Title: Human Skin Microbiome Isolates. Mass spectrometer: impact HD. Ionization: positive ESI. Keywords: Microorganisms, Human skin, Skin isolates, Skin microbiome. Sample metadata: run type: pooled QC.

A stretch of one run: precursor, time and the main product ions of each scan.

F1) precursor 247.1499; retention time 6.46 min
<peaks>
(124.0571 100%)
(148.0600 33%)
(165.0896 14%)
(120.0498 14%)
(154.0477 10%)
(107.0288 7%)
(70.0271 5%)
(149.0615 5%)
(98.0253 4%)
(174.1015 3%)
</peaks>

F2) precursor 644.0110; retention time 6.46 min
<peaks>
(283.2489 100%)
(284.2527 33%)
(255.2161 32%)
(311.2813 32%)
(641.5945 15%)
(312.2858 12%)
(640.5935 12%)
(256.2201 9%)
(644.0111 7%)
(197.0548 4%)
</peaks>

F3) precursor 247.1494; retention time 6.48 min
<peaks>
(124.0573 100%)
(148.0601 17%)
(154.0473 14%)
(120.0515 13%)
(165.0872 11%)
(125.0614 8%)
(107.0287 6%)
(98.0248 6%)
(83.0247 5%)
(149.0617 4%)
(153.0372 3%)
(91.0176 3%)
</peaks>

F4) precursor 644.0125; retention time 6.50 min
<peaks>
(283.2502 100%)
(284.2517 31%)
(255.2158 26%)
(311.2829 24%)
(640.5848 23%)
(312.2845 15%)
(641.5881 11%)
(644.0137 4%)
(285.2553 3%)
</peaks>

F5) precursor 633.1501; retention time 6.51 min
<peaks>
(633.1508 100%)
(357.0593 7%)
(299.0489 5%)
(223.0442 4%)
(356.0606 3%)
(358.0551 3%)
(355.0635 3%)
(284.9966 3%)
(225.0371 3%)
(286.9943 3%)
(226.0300 2%)
(301.0454 2%)
(361.0231 1%)
(300.0435 1%)
</peaks>

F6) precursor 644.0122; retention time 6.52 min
<peaks>
(283.2492 100%)
(255.2162 43%)
(284.2519 28%)
(311.2822 27%)
(640.5841 20%)
(641.5903 17%)
(312.2833 12%)
(256.2204 6%)
(523.5113 3%)
</peaks>

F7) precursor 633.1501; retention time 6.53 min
<peaks>
(633.1501 100%)
(357.0585 7%)
(356.0610 4%)
(223.0445 4%)
(355.0591 4%)
(299.0479 3%)
(284.9956 3%)
(225.0280 3%)
(301.0463 3%)
(225.0386 3%)
(286.9917 3%)
(300.0512 2%)
(361.0175 2%)
(358.0585 2%)
</peaks>

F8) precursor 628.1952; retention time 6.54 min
<peaks>
(355.0598 100%)
(299.0490 50%)
(223.0446 49%)
(356.0612 40%)
(284.9961 37%)
(225.0248 26%)
(359.0181 22%)
(357.0578 18%)
(281.0374 15%)
(371.0921 15%)
(266.9838 14%)
(300.0497 12%)
(285.9971 12%)
(224.0463 11%)
</peaks>

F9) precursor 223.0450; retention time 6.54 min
<peaks>
(208.9907 100%)
(207.0121 98%)
(190.9797 60%)
(209.9917 16%)
(210.9898 12%)
(191.9801 9%)
(192.9767 7%)
(169.0087 6%)
(208.0118 6%)
(73.0094 6%)
(189.0009 5%)
(150.9985 5%)
(162.9429 4%)
(196.9517 4%)
</peaks>

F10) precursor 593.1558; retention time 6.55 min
<peaks>
(355.0593 100%)
(284.9943 85%)
(299.0503 56%)
(239.0772 42%)
(356.0583 34%)
(285.9959 26%)
(266.9835 26%)
(167.0307 20%)
(281.0359 20%)
(310.2982 18%)
(240.0780 16%)
(221.0649 16%)
(418.9858 16%)
(357.0588 16%)
</peaks>

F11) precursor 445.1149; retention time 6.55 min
<peaks>
(359.0195 100%)
(149.0179 59%)
(225.0248 56%)
(167.0316 45%)
(341.0046 43%)
(360.0187 29%)
(324.9722 25%)
(73.0082 24%)
(147.0381 24%)
(342.9871 24%)
(299.0472 17%)
(207.0130 15%)
(342.0072 15%)
(361.0132 11%)
</peaks>

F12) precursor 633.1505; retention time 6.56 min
<peaks>
(633.1503 100%)
(357.0579 10%)
(355.0595 6%)
(356.0603 5%)
(223.0448 5%)
(299.0491 4%)
(284.9959 4%)
(301.0466 4%)
(286.9941 3%)
(225.0329 3%)
(361.0180 3%)
(358.0598 3%)
(300.0496 3%)
(224.0462 2%)
</peaks>

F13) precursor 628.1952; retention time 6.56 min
<peaks>
(355.0600 100%)
(223.0445 49%)
(299.0483 47%)
(284.9956 38%)
(356.0603 37%)
(225.0248 27%)
(359.0186 24%)
(357.0573 19%)
(371.0912 16%)
(281.0367 14%)
(300.0494 14%)
(266.9843 13%)
(224.0455 12%)
(285.9960 10%)
</peaks>

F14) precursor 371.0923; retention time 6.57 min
<peaks>
(284.9955 100%)
(266.9839 53%)
(299.0492 49%)
(73.0089 35%)
(268.9650 33%)
(285.9956 26%)
(286.9938 21%)
(300.0496 16%)
(267.9830 15%)
(91.0222 15%)
(167.0299 14%)
(281.0348 13%)
(303.0080 12%)
(283.0169 12%)
</peaks>

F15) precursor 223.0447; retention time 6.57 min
<peaks>
(208.9913 100%)
(207.0115 66%)
(190.9790 66%)
(209.9924 13%)
(210.9876 11%)
(208.0122 10%)
(169.0101 9%)
(192.9742 7%)
(191.9789 7%)
(150.9988 5%)
(73.0092 4%)
(194.9759 4%)
(188.9992 4%)
(91.0218 4%)
</peaks>

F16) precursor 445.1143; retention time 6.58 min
<peaks>
(359.0193 100%)
(149.0184 73%)
(341.0089 56%)
(167.0315 51%)
(225.0249 50%)
(73.0084 28%)
(360.0207 26%)
(147.0377 24%)
(361.0161 20%)
(324.9736 18%)
(342.9884 17%)
(226.0243 15%)
(91.0241 12%)
(227.0205 10%)
</peaks>

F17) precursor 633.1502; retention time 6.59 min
<peaks>
(633.1506 100%)
(357.0584 12%)
(355.0610 6%)
(356.0606 6%)
(223.0450 5%)
(301.0475 5%)
(284.9959 5%)
(299.0491 5%)
(286.9940 4%)
(361.0182 4%)
(225.0355 4%)
(358.0594 3%)
(300.0495 3%)
(224.0456 3%)
</peaks>

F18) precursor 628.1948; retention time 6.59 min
<peaks>
(355.0603 100%)
(223.0447 50%)
(299.0487 47%)
(284.9958 42%)
(356.0606 41%)
(225.0253 28%)
(359.0193 24%)
(357.0581 22%)
(281.0367 17%)
(371.0914 16%)
(300.0495 15%)
(266.9835 14%)
(285.9962 12%)
(224.0461 10%)
</peaks>

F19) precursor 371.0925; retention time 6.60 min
<peaks>
(284.9957 100%)
(266.9834 58%)
(299.0497 41%)
(285.9962 28%)
(268.9661 26%)
(73.0087 26%)
(286.9928 17%)
(281.0377 15%)
(300.0486 14%)
(267.9845 12%)
(283.0181 10%)
(269.9675 10%)
(167.0310 10%)
(91.0235 9%)
</peaks>

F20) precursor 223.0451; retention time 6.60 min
<peaks>
(208.9917 100%)
(190.9793 67%)
(207.0119 67%)
(209.9913 11%)
(210.9902 8%)
(191.9787 7%)
(169.0100 6%)
(208.0117 6%)
(196.9559 5%)
(132.9844 5%)
(162.9457 5%)
(73.0087 5%)
(150.9983 5%)
(214.9645 5%)
</peaks>

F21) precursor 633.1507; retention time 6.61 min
<peaks>
(633.1494 100%)
(357.0582 10%)
(223.0445 7%)
(355.0592 7%)
(356.0618 5%)
(284.9946 5%)
(299.0485 5%)
(301.0482 5%)
(286.9940 5%)
(358.0585 4%)
(361.0166 3%)
(285.9952 3%)
(225.0383 3%)
(300.0490 3%)
</peaks>

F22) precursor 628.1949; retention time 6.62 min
<peaks>
(355.0599 100%)
(223.0452 53%)
(299.0488 51%)
(284.9965 46%)
(225.0246 34%)
(356.0605 32%)
(359.0182 22%)
(357.0583 19%)
(300.0490 18%)
(281.0365 17%)
(371.0924 14%)
(224.0470 12%)
(266.9833 12%)
(285.9955 11%)
</peaks>

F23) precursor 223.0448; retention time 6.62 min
<peaks>
(208.9916 100%)
(190.9786 63%)
(207.0123 61%)
(196.9526 16%)
(209.9904 15%)
(214.9644 15%)
(191.9781 14%)
(192.9779 10%)
(155.9502 9%)
(91.0237 8%)
(208.0098 8%)
</peaks>

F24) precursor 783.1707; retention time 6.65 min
<peaks>
(783.1688 100%)
(194.9822 10%)
(355.0607 5%)
(224.0448 3%)
(357.0555 3%)
(223.0444 3%)
(356.0585 2%)
(781.1873 2%)
(299.0446 2%)
(593.5449 2%)
(781.4974 2%)
(359.0171 2%)
(225.0231 1%)
(225.0434 1%)
</peaks>

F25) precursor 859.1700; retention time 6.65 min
<peaks>
(859.1701 100%)
(739.4561 6%)
(360.0144 2%)
</peaks>

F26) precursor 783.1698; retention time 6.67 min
<peaks>
(783.1703 100%)
(194.9822 8%)
(355.0621 4%)
(357.0570 4%)
(356.0607 3%)
(224.0474 2%)
(225.0252 2%)
(301.0469 2%)
(223.0453 2%)
(359.0211 2%)
(593.5513 2%)
(299.0518 2%)
(300.0459 2%)
(358.0584 2%)
</peaks>

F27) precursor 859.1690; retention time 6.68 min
<peaks>
(859.1691 100%)
(357.0483 3%)
(359.0178 3%)
(739.4600 3%)
(416.0207 3%)
(356.0610 2%)
(415.0327 2%)
(523.4707 2%)
(361.0161 2%)
(360.0177 1%)
(299.0526 1%)
(358.0610 1%)
(857.1671 1%)
(198.9546 1%)
</peaks>

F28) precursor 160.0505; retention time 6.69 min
<peaks>
(130.0358 100%)
(160.0500 33%)
(115.0233 29%)
(132.0528 26%)
(143.0459 26%)
(142.0363 9%)
(131.0409 7%)
(158.0323 4%)
</peaks>

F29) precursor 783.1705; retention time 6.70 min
<peaks>
(783.1699 100%)
(194.9806 6%)
(355.0612 4%)
(357.0586 4%)
(356.0605 3%)
(299.0490 2%)
(223.0436 2%)
(781.5087 2%)
(284.9952 2%)
(361.0209 2%)
(225.0403 1%)
(359.0187 1%)
(781.1789 1%)
(300.0499 1%)
</peaks>

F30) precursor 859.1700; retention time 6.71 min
<peaks>
(859.1718 100%)
(857.1923 5%)
(739.4417 3%)
(361.0157 2%)
(740.4575 2%)
(356.0614 2%)
(417.0321 2%)
(857.6100 2%)
</peaks>
